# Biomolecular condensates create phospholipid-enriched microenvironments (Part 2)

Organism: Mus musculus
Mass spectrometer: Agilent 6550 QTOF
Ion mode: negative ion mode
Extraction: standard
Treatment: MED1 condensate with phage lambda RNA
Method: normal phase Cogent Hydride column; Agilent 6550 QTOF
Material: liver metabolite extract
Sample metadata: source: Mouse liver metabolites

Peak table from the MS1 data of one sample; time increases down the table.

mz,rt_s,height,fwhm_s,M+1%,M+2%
378.913,1372,4.4e4,153,-,-
693.828,1372,3.9e4,131,-,-
247.941,1372,3.6e4,136,-,-
487.878,1372,2.8e4,104,-,-
466.870,1372,2.3e4,90,-,-
576.873,1372,2.1e4,92,-,-
794.807,1372,1.9e4,86,-,-
605.348,1372,1.6e4,61,-,-
542.855,1372,1.6e4,79,-,-
449.896,1372,1.4e4,21,-,-
695.826,1372,1.3e4,61,-,-
650.824,1372,1.3e4,60,-,-
200.953,1372,1.2e4,84,-,-
448.892,1372,1.2e4,57,-,-
810.816,1372,1.2e4,75,-,-
673.824,1372,1.0e4,32,-,-
689.835,1372,9.7e3,59,-,-
168.964,1373,3.3e4,155,-,-
500.889,1373,3.0e4,121,-,-
690.834,1373,2.9e4,106,-,-
603.868,1373,2.4e4,104,-,-
375.903,1373,2.0e4,90,-,-
797.802,1373,2.0e4,86,-,-
709.835,1373,1.8e4,81,-,-
410.884,1373,1.7e4,68,-,-
614.852,1373,1.6e4,90,62,-
410.935,1373,1.3e4,81,-,-
531.358,1373,1.3e4,54,104,-
418.378,1373,1.2e4,62,-,-
900.777,1373,1.2e4,62,-,-
717.827,1373,9.6e3,41,-,-
499.895,1374,4.2e4,129,-,-
365.930,1374,3.7e4,159,-,-
285.989,1374,2.8e4,78,-,-
552.863,1374,1.7e4,74,108,-
680.846,1374,1.6e4,71,-,-
366.890,1374,1.4e4,66,-,-
370.869,1374,1.4e4,82,-,-
441.382,1374,1.2e4,55,-,-
604.350,1374,9.7e3,43,-,-
711.835,1374,9.6e3,34,-,-
434.390,1374,8.1e3,14,-,-
539.863,1374,7.5e3,5,-,-
710.322,1374,7.1e3,14,-,-
174.956,1375,4.0e4,198,-,-
605.861,1375,2.4e4,94,-,-
278.929,1375,2.3e4,114,-,-
706.842,1375,2.3e4,99,67,73
770.806,1375,2.1e4,76,-,-
277.932,1375,1.9e4,99,-,-
501.374,1375,1.9e4,69,-,-
542.902,1375,1.7e4,98,-,-
291.948,1375,1.5e4,80,-,-
813.811,1375,1.4e4,74,-,-
544.356,1375,1.3e4,59,-,-
443.872,1375,1.3e4,59,-,-
502.883,1375,1.2e4,63,-,-
607.862,1375,1.1e4,54,-,-
388.395,1375,1.0e4,44,-,-
554.866,1375,1.0e4,21,-,-
457.881,1375,9.1e3,40,-,-
898.780,1375,9.0e3,23,-,-
470.367,1375,8.8e3,31,-,-
799.801,1375,8.8e3,27,-,-
42.002,1375,8.7e3,34,-,-
918.784,1375,7.9e3,23,-,-
566.859,1375,7.8e3,19,-,-
708.324,1375,7.5e3,7,-,-
293.892,1376,3.4e4,160,-,-
392.929,1376,1.9e4,97,-,-
395.870,1376,1.7e4,48,-,-
440.382,1376,1.6e4,70,-,-
559.865,1376,1.5e4,72,-,-
575.874,1376,1.5e4,76,-,-
397.867,1376,1.4e4,80,-,-
646.829,1376,1.3e4,64,-,-
814.810,1376,1.3e4,72,-,-
612.855,1376,1.3e4,67,-,-
679.848,1376,1.3e4,74,-,-
414.878,1376,1.2e4,52,-,-
530.875,1376,1.1e4,72,-,-
155.948,1376,1.1e4,70,-,-
467.870,1376,9.5e3,35,-,-
635.835,1376,9.5e3,27,-,-
481.888,1376,8.7e3,31,-,-
633.855,1376,7.0e3,10,-,-
795.805,1377,3.2e4,114,-,-
453.892,1377,3.2e4,122,-,-
376.910,1377,2.8e4,122,-,-
560.864,1377,2.3e4,86,36,-
496.902,1377,1.9e4,98,-,-
306.909,1377,1.7e4,87,-,-
438.882,1377,1.6e4,78,-,-
613.853,1377,1.6e4,87,-,-
600.874,1377,1.5e4,82,-,-
752.800,1377,1.4e4,68,-,-
662.837,1377,1.4e4,76,-,-
384.901,1377,1.2e4,70,-,-
661.839,1377,1.2e4,60,-,-
606.347,1377,1.0e4,39,-,-
374.899,1377,1.0e4,49,-,-
353.392,1377,9.1e3,22,-,-
397.398,1377,8.9e3,16,-,-
718.827,1377,8.8e3,40,-,-
261.956,1377,8.6e3,23,-,-
235.923,1377,8.3e3,19,-,-
658.837,1377,7.9e3,13,-,-
199.954,1377,7.5e3,22,-,-
390.934,1377,7.4e3,10,-,-
723.846,1377,7.2e3,8,-,-
442.871,1378,4.5e4,156,-,-
647.826,1378,3.1e4,98,-,-
275.936,1378,2.8e4,117,-,-
366.928,1378,2.5e4,127,-,-
694.827,1378,2.5e4,90,-,-
606.862,1378,2.3e4,90,-,-
427.883,1378,2.3e4,74,58,-
769.809,1378,2.1e4,77,-,-
705.845,1378,2.1e4,96,-,-
449.386,1378,1.6e4,74,-,-
488.876,1378,1.5e4,81,-,-
569.848,1378,1.4e4,79,-,-
812.811,1378,1.3e4,63,-,-
809.818,1378,1.1e4,70,-,-
674.821,1378,1.1e4,35,-,-
480.877,1378,9.9e3,50,-,-
582.850,1378,9.5e3,22,-,-
784.818,1378,8.5e3,31,-,-
670.834,1378,7.9e3,15,-,-
488.375,1378,7.7e3,13,-,-
665.340,1378,6.7e3,7,-,-
666.832,1379,4.2e4,123,54,34
363.933,1379,3.6e4,143,-,-
407.940,1379,3.0e4,130,-,-
558.863,1379,2.4e4,89,-,-
546.847,1379,2.2e4,86,-,-
501.880,1379,1.8e4,76,-,-
407.903,1379,1.5e4,95,-,-
518.852,1379,1.3e4,57,-,-
596.844,1379,1.2e4,54,-,-
513.909,1379,1.0e4,19,-,-
611.856,1379,9.1e3,17,-,-
656.337,1379,9.1e3,21,-,-
213.970,1379,9.0e3,23,-,-
540.860,1379,8.4e3,20,-,-
636.836,1379,7.9e3,15,-,-
95.980,1379,7.9e3,9,-,-
916.786,1379,7.9e3,21,-,-
648.331,1379,7.2e3,13,-,-
750.808,1379,7.2e3,18,-,-
538.864,1379,7.0e3,6,-,-
601.872,1380,3.8e4,133,-,-
796.803,1380,3.3e4,112,-,-
306.962,1380,2.4e4,116,-,-
664.837,1380,2.0e4,83,-,-
798.802,1380,1.4e4,74,-,-
304.963,1380,1.3e4,72,-,-
751.802,1380,1.3e4,62,-,-
899.778,1380,1.2e4,69,-,-
595.844,1380,1.1e4,30,-,-
704.846,1380,1.1e4,68,-,-
811.813,1380,1.0e4,54,-,-
622.830,1380,1.0e4,21,-,-
524.891,1380,9.3e3,46,-,-
377.911,1380,8.6e3,28,-,-
646.872,1380,7.8e3,11,-,-
523.889,1380,7.8e3,19,-,-
448.388,1380,7.8e3,14,-,-
581.938,1380,7.5e3,15,-,-
766.813,1380,7.1e3,6,-,-
232.980,1381,3.2e4,157,-,-
248.939,1381,3.2e4,126,-,-
187.974,1381,3.0e4,143,-,-
563.858,1381,2.8e4,96,-,-
188.972,1381,2.6e4,129,-,-
604.862,1381,2.4e4,95,-,-
511.913,1381,1.7e4,90,-,-
293.946,1381,1.6e4,83,-,-
768.811,1381,1.3e4,63,-,-
592.851,1381,1.2e4,59,-,-
716.828,1381,8.9e3,25,-,-
340.897,1381,8.2e3,13,-,-
767.812,1381,8.1e3,24,-,-
467.907,1381,7.5e3,14,-,-
572.860,1381,6.9e3,16,-,-
406.903,1382,4.1e4,147,-,-
383.904,1382,2.5e4,101,-,-
311.903,1382,2.4e4,119,-,-
288.951,1382,1.9e4,111,-,-
710.836,1382,1.8e4,76,-,-
553.863,1382,1.8e4,71,-,-
492.869,1382,1.6e4,70,-,-
468.903,1382,1.4e4,82,-,-
418.878,1382,1.3e4,64,-,-
529.885,1382,1.2e4,85,-,-
491.870,1382,1.1e4,52,-,-
565.858,1382,1.0e4,38,-,-
901.776,1382,8.8e3,29,-,-
699.819,1382,8.1e3,13,-,-
630.858,1382,7.3e3,9,-,-
